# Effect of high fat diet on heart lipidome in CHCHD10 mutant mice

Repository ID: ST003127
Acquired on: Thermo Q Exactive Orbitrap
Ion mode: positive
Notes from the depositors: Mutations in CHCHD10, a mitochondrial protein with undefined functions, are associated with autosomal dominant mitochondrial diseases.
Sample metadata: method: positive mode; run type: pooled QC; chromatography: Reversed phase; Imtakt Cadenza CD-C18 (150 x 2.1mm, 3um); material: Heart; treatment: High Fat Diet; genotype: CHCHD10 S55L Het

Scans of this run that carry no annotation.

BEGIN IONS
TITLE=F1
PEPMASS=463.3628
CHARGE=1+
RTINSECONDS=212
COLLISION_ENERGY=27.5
88.112 100
END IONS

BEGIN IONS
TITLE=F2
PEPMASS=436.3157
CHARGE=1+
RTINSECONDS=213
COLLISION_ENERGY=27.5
376.258 100
394.269 4
END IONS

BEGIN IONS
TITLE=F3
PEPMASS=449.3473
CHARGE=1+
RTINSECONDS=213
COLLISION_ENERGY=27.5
74.096 100
376.259 6
END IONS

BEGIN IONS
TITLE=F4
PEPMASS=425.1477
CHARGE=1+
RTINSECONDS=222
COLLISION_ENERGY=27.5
52.971 6
68.966 6
89.060 7
122.145 8
156.979 8
339.368 11
425.149 100
END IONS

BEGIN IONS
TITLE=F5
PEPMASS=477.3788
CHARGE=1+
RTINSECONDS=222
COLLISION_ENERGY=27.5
102.128 100
END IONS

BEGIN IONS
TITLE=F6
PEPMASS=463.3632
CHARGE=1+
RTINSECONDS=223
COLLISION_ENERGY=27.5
88.112 100
END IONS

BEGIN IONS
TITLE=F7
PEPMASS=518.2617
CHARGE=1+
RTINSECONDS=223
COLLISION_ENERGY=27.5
90.055 5
132.077 100
END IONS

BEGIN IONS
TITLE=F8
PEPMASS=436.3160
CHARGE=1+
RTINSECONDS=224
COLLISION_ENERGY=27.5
376.259 100
394.269 4
END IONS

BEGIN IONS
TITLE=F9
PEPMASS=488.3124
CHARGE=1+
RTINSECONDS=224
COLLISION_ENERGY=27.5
102.128 100
END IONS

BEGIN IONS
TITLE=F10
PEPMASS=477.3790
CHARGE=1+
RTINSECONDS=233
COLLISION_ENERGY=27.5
102.128 100
END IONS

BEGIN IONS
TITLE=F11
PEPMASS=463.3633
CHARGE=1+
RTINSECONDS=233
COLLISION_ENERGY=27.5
88.112 100
END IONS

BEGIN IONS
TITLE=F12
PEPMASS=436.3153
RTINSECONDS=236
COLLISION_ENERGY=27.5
376.259 100
END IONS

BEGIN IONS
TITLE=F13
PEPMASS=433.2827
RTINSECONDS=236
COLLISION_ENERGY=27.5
119.086 3
134.096 10
135.099 13
149.115 4
286.750 3
332.130 5
373.234 3
374.236 11
375.240 29
388.196 5
409.803 3
413.331 3
418.261 11
433.283 100
END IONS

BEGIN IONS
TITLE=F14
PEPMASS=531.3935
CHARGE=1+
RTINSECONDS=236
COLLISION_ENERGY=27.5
102.128 100
END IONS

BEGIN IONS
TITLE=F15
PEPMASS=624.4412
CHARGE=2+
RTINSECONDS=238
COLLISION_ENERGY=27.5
59.050 27
65.055 14
72.245 13
84.830 14
89.059 98
91.809 18
104.805 16
105.966 16
124.658 15
133.086 100
151.475 16
155.098 24
164.104 18
171.890 21
176.696 17
177.112 67
207.146 17
221.138 26
290.593 20
356.951 17
617.930 19
END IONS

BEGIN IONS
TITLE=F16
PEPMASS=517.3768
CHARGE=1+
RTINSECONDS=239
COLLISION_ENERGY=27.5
88.112 100
END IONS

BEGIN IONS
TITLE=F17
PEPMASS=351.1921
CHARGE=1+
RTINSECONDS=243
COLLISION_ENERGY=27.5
137.046 66
267.882 100
285.894 83
330.100 66
END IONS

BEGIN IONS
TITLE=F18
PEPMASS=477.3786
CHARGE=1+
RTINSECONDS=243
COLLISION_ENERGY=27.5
102.128 100
END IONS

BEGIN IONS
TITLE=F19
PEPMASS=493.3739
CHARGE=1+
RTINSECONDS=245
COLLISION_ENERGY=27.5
102.128 100
END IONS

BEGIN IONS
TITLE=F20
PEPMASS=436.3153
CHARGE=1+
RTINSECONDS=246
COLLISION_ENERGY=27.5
376.259 100
END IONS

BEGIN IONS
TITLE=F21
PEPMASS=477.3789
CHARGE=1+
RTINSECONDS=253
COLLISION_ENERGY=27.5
102.128 100
END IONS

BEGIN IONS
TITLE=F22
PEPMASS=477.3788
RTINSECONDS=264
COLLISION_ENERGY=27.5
102.128 100
END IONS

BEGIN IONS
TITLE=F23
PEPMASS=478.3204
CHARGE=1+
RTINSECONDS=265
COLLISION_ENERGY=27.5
102.128 20
103.131 5
478.321 100
END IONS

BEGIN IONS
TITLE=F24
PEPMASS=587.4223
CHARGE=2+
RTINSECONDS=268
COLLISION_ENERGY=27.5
59.049 49
62.554 10
80.444 10
84.013 10
87.044 14
89.060 84
121.309 11
133.085 100
136.787 10
155.098 12
161.108 11
184.120 15
192.157 10
381.661 11
619.537 13
866.205 13
END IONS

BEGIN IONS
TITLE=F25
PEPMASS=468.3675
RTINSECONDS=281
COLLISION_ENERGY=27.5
60.081 4
85.028 8
86.096 4
89.060 3
184.073 100
468.367 14
END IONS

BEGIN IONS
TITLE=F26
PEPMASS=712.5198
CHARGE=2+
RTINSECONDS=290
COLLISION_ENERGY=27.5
89.060 18
95.086 4
133.086 22
177.112 4
307.262 100
END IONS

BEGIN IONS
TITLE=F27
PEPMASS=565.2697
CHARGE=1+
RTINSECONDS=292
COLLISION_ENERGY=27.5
67.971 3
69.070 4
73.012 3
79.054 3
81.033 3
81.070 3
89.060 4
95.049 4
107.085 3
159.058 22
207.174 56
243.115 14
261.126 77
467.231 6
467.293 100
END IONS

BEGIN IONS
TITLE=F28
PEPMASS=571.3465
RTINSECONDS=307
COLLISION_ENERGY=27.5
86.096 5
184.073 100
185.077 50
186.077 49
187.081 9
387.289 8
END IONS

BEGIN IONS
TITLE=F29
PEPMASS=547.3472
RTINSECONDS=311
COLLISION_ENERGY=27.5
86.096 6
120.966 5
164.008 6
184.073 100
185.077 48
186.077 52
187.081 9
385.273 5
407.254 6
505.234 5
END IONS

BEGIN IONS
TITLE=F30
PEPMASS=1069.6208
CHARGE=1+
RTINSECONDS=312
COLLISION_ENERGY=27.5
184.073 100
544.341 4
END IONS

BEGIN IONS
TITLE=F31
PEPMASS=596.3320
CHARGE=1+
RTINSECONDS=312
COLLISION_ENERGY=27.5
86.096 4
184.073 100
END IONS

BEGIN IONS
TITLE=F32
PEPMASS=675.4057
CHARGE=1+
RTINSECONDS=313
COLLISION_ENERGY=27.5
184.073 100
544.339 3
END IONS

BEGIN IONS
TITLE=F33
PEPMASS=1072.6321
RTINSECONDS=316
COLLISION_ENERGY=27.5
164.008 10
184.073 100
185.077 22
186.077 9
385.270 4
505.232 15
548.270 10
END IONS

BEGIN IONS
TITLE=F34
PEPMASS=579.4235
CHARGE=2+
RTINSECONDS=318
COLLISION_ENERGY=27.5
59.049 36
81.107 5
89.060 57
104.107 6
107.589 6
117.091 10
133.086 9
177.112 45
184.073 100
185.076 10
211.161 6
235.153 7
259.595 5
307.262 5
324.260 8
325.605 5
383.163 5
416.810 5
518.162 11
520.336 5
781.970 6
1141.210 7
END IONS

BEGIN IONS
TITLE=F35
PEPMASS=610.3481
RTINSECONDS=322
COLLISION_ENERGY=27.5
86.096 10
104.107 4
146.982 16
184.073 100
337.273 8
483.247 14
542.322 6
END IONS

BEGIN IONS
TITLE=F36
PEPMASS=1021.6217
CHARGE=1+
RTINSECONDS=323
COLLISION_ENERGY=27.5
184.073 100
520.338 4
END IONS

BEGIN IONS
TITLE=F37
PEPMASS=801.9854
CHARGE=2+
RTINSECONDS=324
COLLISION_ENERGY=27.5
69.033 21
83.045 4
86.096 31
91.810 11
94.950 5
104.107 48
146.982 89
155.070 21
181.389 5
184.073 86
337.273 22
427.586 6
483.248 100
484.249 10
517.233 6
542.321 92
543.326 10
593.800 6
766.486 8
1547.985 7
END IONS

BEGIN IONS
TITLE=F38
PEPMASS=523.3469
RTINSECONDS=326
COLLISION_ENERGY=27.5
86.096 5
120.966 3
164.008 4
184.073 100
185.077 54
186.077 60
187.081 11
END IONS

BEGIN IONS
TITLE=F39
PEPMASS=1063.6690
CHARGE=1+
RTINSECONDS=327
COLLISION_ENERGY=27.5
86.096 3
104.107 15
184.073 100
520.339 4
544.339 8
END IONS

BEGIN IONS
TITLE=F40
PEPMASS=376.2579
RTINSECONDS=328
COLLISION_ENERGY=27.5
57.914 3
82.035 3
104.885 3
252.209 3
376.259 100
END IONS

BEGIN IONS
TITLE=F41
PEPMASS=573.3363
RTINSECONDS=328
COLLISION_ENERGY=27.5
86.096 4
184.073 100
185.076 23
186.078 8
313.274 5
END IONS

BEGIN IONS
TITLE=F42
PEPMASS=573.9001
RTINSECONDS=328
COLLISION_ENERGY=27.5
86.096 4
184.073 100
185.077 28
186.077 11
313.273 9
389.304 15
END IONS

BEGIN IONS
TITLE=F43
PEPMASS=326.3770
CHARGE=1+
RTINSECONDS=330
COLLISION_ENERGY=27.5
98.984 10
174.992 3
186.221 1
294.214 3
326.377 100
END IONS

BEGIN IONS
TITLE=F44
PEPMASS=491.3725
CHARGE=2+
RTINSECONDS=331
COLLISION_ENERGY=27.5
59.049 100
91.809 5
101.096 3
117.091 56
175.133 27
233.175 11
307.262 5
END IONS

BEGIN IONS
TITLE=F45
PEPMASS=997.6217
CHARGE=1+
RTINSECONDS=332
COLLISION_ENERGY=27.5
104.107 62
184.073 100
502.328 12
520.339 43
END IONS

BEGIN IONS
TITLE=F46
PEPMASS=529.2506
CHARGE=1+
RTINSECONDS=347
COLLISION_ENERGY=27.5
102.127 13
133.086 4
198.974 64
340.292 7
388.293 12
437.203 100
529.251 28
END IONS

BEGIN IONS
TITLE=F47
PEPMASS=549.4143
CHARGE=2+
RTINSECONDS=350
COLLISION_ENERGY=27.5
57.034 9
59.049 100
87.044 6
99.080 4
101.096 3
104.107 10
115.075 7
117.091 67
120.966 4
164.008 9
175.132 24
184.073 29
185.076 9
186.078 16
210.977 7
233.175 14
387.288 4
409.270 9
506.233 10
507.246 9
END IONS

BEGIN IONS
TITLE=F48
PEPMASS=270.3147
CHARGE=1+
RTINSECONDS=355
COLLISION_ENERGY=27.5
57.070 1
270.315 100
END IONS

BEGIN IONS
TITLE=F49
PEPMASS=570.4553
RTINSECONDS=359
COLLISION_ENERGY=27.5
86.096 5
104.107 20
184.073 100
END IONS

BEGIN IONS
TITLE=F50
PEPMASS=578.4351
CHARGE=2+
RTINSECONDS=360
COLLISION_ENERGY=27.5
57.034 9
59.049 100
87.044 16
88.112 3
99.081 4
101.096 4
102.128 3
108.085 3
115.075 9
117.091 58
164.006 3
175.132 26
184.073 4
233.174 10
323.258 4
END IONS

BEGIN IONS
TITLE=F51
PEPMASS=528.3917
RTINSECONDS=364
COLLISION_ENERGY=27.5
62.060 8
67.054 3
81.070 4
86.096 3
93.070 4
95.085 3
119.085 3
184.073 100
387.289 26
END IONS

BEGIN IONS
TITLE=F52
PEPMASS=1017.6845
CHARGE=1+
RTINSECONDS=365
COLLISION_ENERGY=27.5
86.096 4
104.107 21
184.073 100
478.328 4
496.339 14
522.354 5
END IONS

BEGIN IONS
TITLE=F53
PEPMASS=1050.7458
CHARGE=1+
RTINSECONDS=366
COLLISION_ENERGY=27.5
104.107 7
184.073 100
529.400 3
END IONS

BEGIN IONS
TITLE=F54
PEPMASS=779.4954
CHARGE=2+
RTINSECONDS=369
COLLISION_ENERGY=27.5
86.096 17
91.811 4
104.107 100
105.110 5
146.981 28
184.073 11
339.289 6
459.247 56
460.253 14
485.263 24
486.267 5
518.321 40
519.324 10
544.335 17
545.339 6
END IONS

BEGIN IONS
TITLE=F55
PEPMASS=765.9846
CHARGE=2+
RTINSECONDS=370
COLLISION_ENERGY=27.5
86.096 10
104.107 100
105.110 3
146.981 5
184.073 4
459.247 72
460.251 10
518.321 49
519.325 7
END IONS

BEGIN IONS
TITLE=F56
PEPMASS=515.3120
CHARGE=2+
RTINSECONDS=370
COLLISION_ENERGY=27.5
86.096 7
104.107 100
240.098 4
313.273 5
478.330 12
485.774 7
486.278 3
515.312 8
END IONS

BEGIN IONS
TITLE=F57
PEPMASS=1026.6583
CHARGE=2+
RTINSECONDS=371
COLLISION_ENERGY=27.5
86.096 8
91.809 4
104.107 100
105.110 6
146.982 4
184.073 52
185.077 3
459.248 37
460.251 3
485.261 11
496.338 31
497.341 27
518.321 45
519.325 8
544.337 13
END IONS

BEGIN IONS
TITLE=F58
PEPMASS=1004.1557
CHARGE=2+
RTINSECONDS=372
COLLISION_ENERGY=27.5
86.096 5
91.808 4
104.107 100
105.110 5
184.073 21
459.248 15
496.338 13
497.345 5
518.321 14
519.325 4
520.327 4
2001.558 4
END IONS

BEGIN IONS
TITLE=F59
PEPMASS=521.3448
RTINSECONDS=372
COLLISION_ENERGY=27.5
86.096 4
104.107 14
105.110 3
184.073 100
185.076 6
END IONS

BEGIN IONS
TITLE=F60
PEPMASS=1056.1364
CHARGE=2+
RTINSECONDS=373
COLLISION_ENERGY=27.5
86.096 15
91.810 15
104.107 100
130.652 3
162.955 13
184.073 10
459.246 24
475.220 14
501.237 16
518.320 20
534.296 12
560.310 20
561.308 3
880.575 3
END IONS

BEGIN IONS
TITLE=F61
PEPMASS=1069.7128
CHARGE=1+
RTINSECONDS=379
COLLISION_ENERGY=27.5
86.096 4
104.107 33
184.073 100
485.261 3
504.341 3
522.354 13
548.369 5
END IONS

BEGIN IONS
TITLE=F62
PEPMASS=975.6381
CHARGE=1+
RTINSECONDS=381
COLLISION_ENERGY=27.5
86.096 4
104.107 84
184.073 100
496.338 3
504.344 16
522.354 63
END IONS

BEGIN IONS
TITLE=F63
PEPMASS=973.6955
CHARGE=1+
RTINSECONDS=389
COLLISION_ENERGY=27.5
62.060 21
104.107 4
155.010 6
216.063 5
272.296 5
315.336 6
346.332 100
347.336 5
426.299 4
469.340 8
487.351 10
END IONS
